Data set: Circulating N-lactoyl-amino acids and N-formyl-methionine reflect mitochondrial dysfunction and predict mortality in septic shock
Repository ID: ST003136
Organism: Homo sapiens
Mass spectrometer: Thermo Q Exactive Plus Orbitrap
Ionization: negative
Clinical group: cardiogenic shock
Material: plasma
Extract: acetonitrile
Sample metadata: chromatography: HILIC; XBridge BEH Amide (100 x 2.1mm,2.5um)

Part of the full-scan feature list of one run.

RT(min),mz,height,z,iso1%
6.51,344.006,2.5e5,-,-
6.51,79.957,1.0e5,-,-
6.51,117.929,9.0e4,-,-
6.51,388.913,6.7e4,-,-
6.51,404.944,6.2e4,-,-
6.51,296.087,4.7e4,-,-
6.51,318.020,4.5e4,-,-
6.51,110.036,3.5e4,-,-
6.53,274.105,4.0e5,1,11
6.53,411.021,2.2e5,-,-
6.53,96.956,1.6e5,-,-
6.53,96.950,1.6e5,-,-
6.53,451.117,9.8e4,-,-
6.53,105.047,5.7e4,-,-
6.53,454.985,4.8e4,-,-
6.53,224.907,3.8e4,-,-
6.55,260.874,5.6e5,-,-
6.55,96.929,5.4e5,-,-
6.55,456.809,5.3e5,-,-
6.55,218.905,3.3e5,-,-
6.55,358.841,3.1e5,-,-
6.55,380.823,2.6e5,-,-
6.55,342.877,2.4e5,-,-
6.55,478.790,2.1e5,-,-
6.55,402.805,2.0e5,-,-
6.55,97.965,1.8e5,-,-
6.55,114.933,1.8e5,-,-
6.55,232.884,1.8e5,-,-
6.55,500.772,1.6e5,-,-
6.55,120.938,1.6e5,-,-
6.55,338.855,1.4e5,-,-
6.55,134.916,1.4e5,-,-
6.55,544.736,1.3e5,-,-
6.55,314.877,1.2e5,-,-
6.55,522.755,1.0e5,-,-
6.55,136.953,9.6e4,-,-
6.55,180.943,9.1e4,-,-
6.55,352.833,8.7e4,-,-
6.55,433.002,8.7e4,-,-
6.55,240.888,8.0e4,-,-
6.55,236.078,7.6e4,-,-
6.55,254.866,6.4e4,-,-
6.55,642.705,5.5e4,-,-
6.55,360.837,5.4e4,-,-
6.55,135.045,5.2e4,-,-
6.55,108.021,4.2e4,-,-
6.55,161.948,4.0e4,-,-
6.55,84.029,3.7e4,-,-
6.55,632.205,3.6e4,-,-
6.55,552.952,3.6e4,-,-
6.55,413.018,3.5e4,-,-
6.55,134.895,3.3e4,-,-
6.57,96.964,5.8e5,-,-
6.57,88.988,4.7e5,-,-
6.57,85.005,4.0e5,-,-
6.57,96.992,3.7e5,-,-
6.57,175.937,2.0e5,-,-
6.57,96.966,1.5e5,-,-
6.57,96.928,1.4e5,-,-
6.57,331.839,1.2e5,-,-
6.57,96.965,1.2e5,-,-
6.57,142.051,8.0e4,-,-
6.57,262.869,6.1e4,-,-
6.57,686.668,5.4e4,-,-
6.57,396.797,4.4e4,-,-
6.57,95.953,4.1e4,-,-
6.59,190.036,4.8e5,-,-
6.59,282.949,3.7e5,-,-
6.59,240.938,2.5e5,-,-
6.59,484.808,1.0e5,-,-
6.59,424.880,9.5e4,-,-
6.59,276.848,8.3e4,-,-
6.59,200.987,6.6e4,-,-
6.59,298.922,6.0e4,-,-
6.59,143.916,5.3e4,-,-
6.59,464.872,5.3e4,-,-
6.59,418.779,5.0e4,-,-
6.59,560.711,4.4e4,-,-
6.61,172.958,6.3e5,-,-
6.61,194.906,5.5e5,-,-
6.61,135.030,3.3e5,-,-
6.61,165.041,3.0e5,-,-
6.61,322.941,1.7e5,-,-
6.61,364.952,9.3e4,-,-
6.61,306.910,7.9e4,-,-
6.61,256.912,3.5e4,-,-
6.63,195.051,7.6e5,-,-
6.63,175.025,2.2e5,-,-
6.63,373.010,1.7e5,-,-
6.63,134.018,8.7e4,-,-
6.63,90.010,7.1e4,-,-
6.63,165.019,6.1e4,-,-
6.65,209.031,1.1e5,-,-
6.65,227.087,6.7e4,-,-
6.67,233.078,7.2e5,-,-
6.67,215.068,6.6e5,-,-
6.67,87.045,1.7e5,-,-
6.69,913.213,7.7e5,1,60
6.69,114.056,6.4e5,-,-
6.69,189.088,1.6e5,-,-
